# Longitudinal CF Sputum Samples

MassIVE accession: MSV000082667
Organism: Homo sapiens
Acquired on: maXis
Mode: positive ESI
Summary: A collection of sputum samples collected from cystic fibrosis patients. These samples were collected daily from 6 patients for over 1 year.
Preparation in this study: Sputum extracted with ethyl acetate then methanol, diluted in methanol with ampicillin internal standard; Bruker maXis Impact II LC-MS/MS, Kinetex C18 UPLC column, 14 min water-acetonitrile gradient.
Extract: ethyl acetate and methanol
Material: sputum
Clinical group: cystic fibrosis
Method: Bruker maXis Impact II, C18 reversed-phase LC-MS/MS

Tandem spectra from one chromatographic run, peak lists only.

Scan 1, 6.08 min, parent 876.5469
264.268:12 266.286:14 437.195:16 444.338:13 462.343:100 463.177:10 463.245:14 463.347:46 480.301:10 797.805:9

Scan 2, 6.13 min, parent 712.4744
135.079:4 199.180:4 244.117:5 250.252:5 262.256:5 280.263:100 281.266:27 282.269:4 437.193:20 438.190:9

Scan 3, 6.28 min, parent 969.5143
86.099:7 120.082:32 279.171:100 280.174:25 392.250:13 516.295:7 521.299:8 731.373:11 925.479:8 925.814:7

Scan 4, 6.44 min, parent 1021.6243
184.074:42 337.270:10 361.270:15 520.335:100 521.340:37 524.270:45 525.279:16 544.331:32 566.329:11 589.272:10

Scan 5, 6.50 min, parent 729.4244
184.075:29 199.181:23 227.175:25 337.271:50 339.289:100 340.293:30 364.259:18 392.289:25 585.526:24 589.551:40

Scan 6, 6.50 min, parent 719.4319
87.108:5 101.081:5 184.073:100 200.104:20 209.099:5 313.276:5 339.260:12 356.289:8 467.314:6 577.509:11

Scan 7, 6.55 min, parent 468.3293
125.003:10 129.049:14 151.094:9 184.078:15 303.303:11 327.278:8 365.260:100 366.266:18 367.272:12 424.332:23

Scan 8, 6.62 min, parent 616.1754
156.016:7 264.267:6 265.251:7 282.276:57 283.280:15 339.289:28 346.203:6 557.165:22 558.164:9 616.175:100

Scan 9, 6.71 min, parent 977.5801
313.273:14 314.286:7 339.289:13 436.285:17 454.289:46 455.300:6 496.337:100 497.340:23 518.319:11 519.321:8

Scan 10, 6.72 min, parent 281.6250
111.120:10 136.935:18 137.030:9 154.947:17 190.960:21 194.085:11 210.971:12 224.128:21 252.270:24 266.285:100

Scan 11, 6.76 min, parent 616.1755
145.051:2 196.078:2 334.233:1 459.251:2 555.158:4 557.157:36 558.167:12 559.159:2 614.177:6 616.174:100

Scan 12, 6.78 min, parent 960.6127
146.981:4 216.067:3 308.288:4 339.287:100 340.293:18 480.308:20 481.307:7 522.352:3 544.331:11

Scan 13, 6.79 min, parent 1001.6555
184.073:42 185.082:4 339.287:12 504.352:4 522.354:100 523.355:27 524.357:6 544.338:5

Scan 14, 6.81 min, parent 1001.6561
104.109:3 168.066:4 184.073:40 339.291:11 518.322:5 522.355:100 523.356:29 524.365:6 544.336:10 654.375:3

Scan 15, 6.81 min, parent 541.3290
104.109:7 146.984:54 184.070:6 240.099:11 339.288:60 340.289:8 361.269:10 372.182:5 485.260:100 522.518:6

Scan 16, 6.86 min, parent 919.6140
339.287:22 340.294:11 438.295:10 440.310:41 462.298:11 480.307:50 481.312:11 482.358:100 483.364:19 504.342:24

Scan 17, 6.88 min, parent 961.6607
104.110:9 339.286:11 438.296:7 462.296:8 480.307:27 481.308:9 482.358:100 483.363:29 522.353:40 523.357:15

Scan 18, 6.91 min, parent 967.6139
104.109:17 389.306:100 390.313:21 391.306:10 438.300:11 482.360:10 483.364:11 522.346:17 530.322:41 544.344:17

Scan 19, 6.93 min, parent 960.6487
104.110:16 184.072:8 438.293:12 480.343:48 481.347:13 482.355:15 504.341:7 522.354:100 523.354:37 544.342:19

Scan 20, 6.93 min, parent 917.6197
104.111:8 184.073:8 339.285:15 438.302:15 480.344:100 481.343:16 481.370:10 482.269:8 482.360:20 544.340:11

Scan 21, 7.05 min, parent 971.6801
104.109:4 446.303:6 464.309:14 506.311:8 506.354:4 508.376:100 509.275:7 509.376:29 510.384:14 531.358:5

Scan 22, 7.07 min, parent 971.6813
363.294:7 464.306:16 506.358:23 507.350:7 507.376:10 508.268:10 508.374:100 509.374:18 510.360:10 630.613:7

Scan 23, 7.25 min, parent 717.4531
87.061:9 184.074:100 268.225:12 269.228:5 339.291:4 382.269:18 467.360:6 495.359:7 577.515:17 578.516:6

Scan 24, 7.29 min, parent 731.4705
184.074:75 268.228:28 337.271:19 339.288:100 340.293:32 382.270:61 392.291:18 467.359:20 495.354:19 589.549:24

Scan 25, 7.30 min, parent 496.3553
104.109:20 127.033:13 128.046:13 184.078:10 185.100:10 353.307:27 393.293:100 394.299:30 409.295:11 452.367:36

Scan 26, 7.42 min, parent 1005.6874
104.109:5 184.078:4 482.322:15 483.327:4 506.350:5 524.371:100 525.369:29 526.375:7 546.347:5 547.356:6

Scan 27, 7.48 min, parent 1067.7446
129.110:6 138.052:5 366.132:7 495.349:6 608.457:8 736.517:6 742.579:9 768.594:7 948.669:7 1067.742:100

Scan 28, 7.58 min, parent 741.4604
120.084:33 184.073:100 279.172:39 280.172:19 320.105:24 361.270:33 510.390:26 601.519:17 603.534:96 604.542:23

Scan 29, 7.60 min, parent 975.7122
104.109:5 466.328:4 508.376:15 509.377:9 510.300:5 510.389:100 511.394:28 512.396:5

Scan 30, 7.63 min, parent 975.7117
265.290:6 466.332:9 508.374:90 509.384:43 510.302:7 510.389:100 511.402:27 512.394:11 630.619:11 631.607:8

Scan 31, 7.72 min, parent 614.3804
138.056:80 144.068:16 168.066:76 186.075:20 204.087:75 264.270:100 366.138:34 502.496:20 520.507:61 521.511:32

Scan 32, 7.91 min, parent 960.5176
120.084:32 121.089:19 237.125:100 238.125:15 782.383:17 881.461:18 890.494:22 930.833:19 956.041:27 960.512:17

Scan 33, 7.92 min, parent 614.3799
138.057:100 168.067:64 186.078:21 204.087:47 264.268:91 265.271:15 366.138:24 502.498:17 520.505:46 521.510:22

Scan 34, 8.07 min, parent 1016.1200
215.139:100 367.165:8 627.517:10 742.588:9 746.595:8 749.424:9 900.565:9 910.533:12 949.073:10 1012.062:8

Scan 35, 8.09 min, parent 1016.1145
215.140:100 216.144:8 285.248:7 611.346:8 640.566:6 641.315:8 749.414:6 900.035:11 924.162:10 962.718:6

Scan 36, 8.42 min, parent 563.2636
104.110:6 172.090:3 282.284:3 421.367:3 501.333:10 502.353:3 504.250:4 505.258:4 560.406:6 563.263:100

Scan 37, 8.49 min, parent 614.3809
138.057:100 168.067:32 186.076:26 204.087:55 264.269:69 366.135:21 502.499:25 520.505:62 521.514:21 612.454:16

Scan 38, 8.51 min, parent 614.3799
138.056:85 168.069:82 186.079:42 204.086:49 264.267:100 265.270:22 335.170:30 366.140:40 520.510:70 521.509:23

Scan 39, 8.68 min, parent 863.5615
121.106:16 184.075:56 207.998:14 265.253:11 282.283:13 601.509:23 603.532:100 604.531:44 605.542:50 606.548:13

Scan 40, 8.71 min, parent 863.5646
109.033:11 184.074:64 208.000:9 601.518:23 602.523:16 603.534:100 604.537:38 605.546:33 606.550:11 860.601:10

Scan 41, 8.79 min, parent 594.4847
104.110:100 105.078:4 105.112:11 125.003:16 184.075:91 185.076:8 591.456:10 592.453:5 592.491:5 594.479:75

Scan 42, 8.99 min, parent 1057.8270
496.356:10 499.246:4 550.530:4 666.498:9 667.490:7 725.554:100 726.557:48 727.567:6 769.583:4 1054.844:5

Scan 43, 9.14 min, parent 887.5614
184.075:100 185.075:15 269.227:15 283.024:8 341.302:38 422.768:7 627.533:65 628.534:40 629.554:16 884.735:7

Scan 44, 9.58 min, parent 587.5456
150.136:11 184.073:15 240.100:10 299.136:19 300.139:13 361.115:10 481.240:11 488.341:9 529.358:14 587.543:100

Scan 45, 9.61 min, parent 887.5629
184.075:100 185.074:13 186.092:9 341.305:16 627.535:35 628.543:21 629.537:13 772.611:8 883.736:15 884.736:14

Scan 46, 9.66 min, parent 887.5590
184.074:100 186.078:5 248.048:5 283.022:8 341.312:14 627.529:39 628.533:19 629.547:8 772.617:7 884.744:7

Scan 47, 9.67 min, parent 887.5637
184.074:100 203.181:10 283.019:10 341.299:17 342.309:12 627.532:55 628.534:18 629.545:20 884.743:13 885.740:10

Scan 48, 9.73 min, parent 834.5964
184.074:100 185.078:7 236.236:9 264.271:12 265.274:4 361.273:8 492.474:29 493.478:12 816.580:7 834.592:7

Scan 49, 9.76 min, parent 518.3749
162.131:8 249.071:9 250.070:8 305.131:41 306.128:8 361.191:100 362.194:18 417.255:41 418.254:7 473.315:12

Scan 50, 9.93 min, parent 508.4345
85.033:17 126.102:9 168.148:10 235.236:8 265.058:7 347.331:10 359.188:9 377.195:8 506.332:8 508.436:100

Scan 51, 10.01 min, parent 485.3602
94.078:13 109.066:10 116.019:8 268.298:10 301.009:10 319.143:15 326.295:10 375.206:25 380.340:34 485.357:100

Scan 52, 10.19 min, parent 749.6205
184.074:100 185.079:9 361.273:11 392.292:4 605.551:13 606.552:8

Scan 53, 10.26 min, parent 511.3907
116.058:12 256.277:17 283.261:35 284.265:16 294.317:14 352.301:100 353.304:17 354.292:12 408.388:22 511.392:55

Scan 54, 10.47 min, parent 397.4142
111.082:5 121.062:5 151.148:5 186.225:100 187.225:17 229.223:5 230.236:6 251.167:5 285.148:5 397.412:75

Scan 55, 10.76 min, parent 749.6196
184.074:100 185.078:12 361.274:9 389.299:4 392.290:3 605.544:11 606.552:10 746.602:4

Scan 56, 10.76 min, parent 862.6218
184.074:100 185.078:21 264.265:69 265.266:8 283.276:8 520.507:48 521.516:24 670.388:7 802.639:8 844.604:9

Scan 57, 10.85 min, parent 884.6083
97.102:5 184.075:37 387.198:4 716.455:4 823.529:5 881.710:4 882.638:4 882.724:3 884.610:100

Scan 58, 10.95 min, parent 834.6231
146.983:6 184.075:100 185.079:12 287.255:5 361.274:11 649.512:9 650.576:6 654.556:5 777.535:11 832.553:5

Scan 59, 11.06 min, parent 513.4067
140.107:11 141.112:7 172.079:14 296.327:17 337.293:10 354.319:100 355.320:29 410.398:17 510.462:9 513.414:18

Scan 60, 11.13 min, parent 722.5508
164.010:3 184.074:100 185.075:6 337.269:3 364.261:4 540.467:5 681.492:3 720.581:6 722.554:98

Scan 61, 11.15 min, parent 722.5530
184.074:66 185.078:10 337.279:3 361.267:3 480.344:3 585.514:2 664.460:2 665.464:2 720.586:4 722.554:100

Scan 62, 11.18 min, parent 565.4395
99.055:10 218.179:7 250.224:7 264.270:100 265.272:19 281.258:8 310.312:9 310.341:9 348.356:9 406.349:23

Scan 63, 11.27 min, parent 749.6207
184.074:100 185.079:6 203.182:4 361.275:11 389.306:4 605.548:19 606.550:14 707.493:5 709.381:5 746.611:3

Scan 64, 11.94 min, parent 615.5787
183.067:7 211.095:11 269.135:7 293.217:7 378.004:6 427.336:8 489.363:6 542.325:7 546.474:8 615.576:100

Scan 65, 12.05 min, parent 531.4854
119.086:8 123.084:8 179.180:9 185.044:7 193.087:6 219.134:6 283.261:14 301.221:7 445.323:7 531.482:100

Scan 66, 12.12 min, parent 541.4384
101.044:9 132.104:22 195.058:9 264.267:18 283.283:11 324.358:13 365.331:10 382.347:100 384.356:12 392.433:11

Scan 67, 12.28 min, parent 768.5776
164.010:12 184.074:100 185.079:4 563.545:4 605.547:4 627.531:9 628.529:4 709.506:6 711.530:6 768.584:12

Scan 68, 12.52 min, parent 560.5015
105.073:8 137.133:11 175.151:9 182.133:8 235.173:9 242.137:8 250.260:10 291.225:10 460.380:8 560.497:100

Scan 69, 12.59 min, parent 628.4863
115.080:7 149.146:9 176.086:8 264.269:23 268.307:8 309.132:10 311.139:7 436.345:7 560.501:100 561.505:41

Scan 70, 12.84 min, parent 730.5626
184.074:100 307.298:9 337.273:22 338.277:5 339.289:45 340.292:7 390.279:4 392.291:8 587.540:3 588.553:5

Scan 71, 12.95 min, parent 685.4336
123.042:3 184.073:7 264.272:3 339.289:4 395.197:3 497.282:3 499.349:3 553.337:4 609.394:3 685.432:100

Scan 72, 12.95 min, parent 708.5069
184.073:100 185.075:10 439.200:8 495.270:28 551.322:33 563.534:9 607.389:53 608.397:29 663.453:42 664.456:19

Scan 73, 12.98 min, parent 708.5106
184.074:38 495.263:38 551.327:68 552.327:28 607.392:100 608.399:24 609.394:8 663.453:64 664.454:38 665.458:10

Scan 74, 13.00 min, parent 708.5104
184.073:25 495.263:57 496.269:17 551.326:92 552.328:30 607.388:100 608.393:40 663.451:79 664.456:38 665.453:9

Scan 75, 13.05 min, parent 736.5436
109.111:3 146.986:10 164.013:5 184.075:100 185.078:12 186.079:8 361.271:4 679.463:10 734.561:11

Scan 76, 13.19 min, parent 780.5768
146.985:9 184.075:100 185.077:5 337.273:5 361.274:5 387.290:5 389.305:11 597.486:5 721.475:4 778.548:5

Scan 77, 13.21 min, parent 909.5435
184.075:37 283.018:100 284.019:13 341.303:10 627.536:12 629.549:17 649.510:18 650.518:10 906.729:10 909.546:66

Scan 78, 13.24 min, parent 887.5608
184.073:42 283.017:81 341.305:37 342.313:12 626.521:10 627.533:100 628.536:42 629.540:36 630.552:18 887.568:12

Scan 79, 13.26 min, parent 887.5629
184.074:77 203.178:13 283.020:67 341.305:21 627.532:100 628.537:32 629.543:23 630.550:14 885.547:11 887.570:11

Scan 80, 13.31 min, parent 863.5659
184.073:52 283.023:32 299.257:10 601.522:25 603.533:100 604.534:56 605.547:38 606.560:12 768.609:10 803.564:12

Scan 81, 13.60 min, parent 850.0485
184.081:17 325.182:7 501.924:7 589.378:7 646.189:7 688.450:7 808.003:100 808.197:8 809.000:25 850.054:8

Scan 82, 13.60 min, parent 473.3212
200.060:60 242.094:9 257.940:9 260.874:9 268.122:12 269.111:14 277.106:9 331.914:10 388.063:10 473.321:100

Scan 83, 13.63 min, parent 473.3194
149.003:14 175.032:9 200.066:37 201.035:9 201.062:10 202.061:30 227.792:9 331.212:11 394.966:10 473.320:100

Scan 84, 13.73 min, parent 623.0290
267.942:18 332.944:17 338.014:18 411.982:24 455.998:19 456.019:19 477.979:20 540.016:78 558.018:38 623.034:100
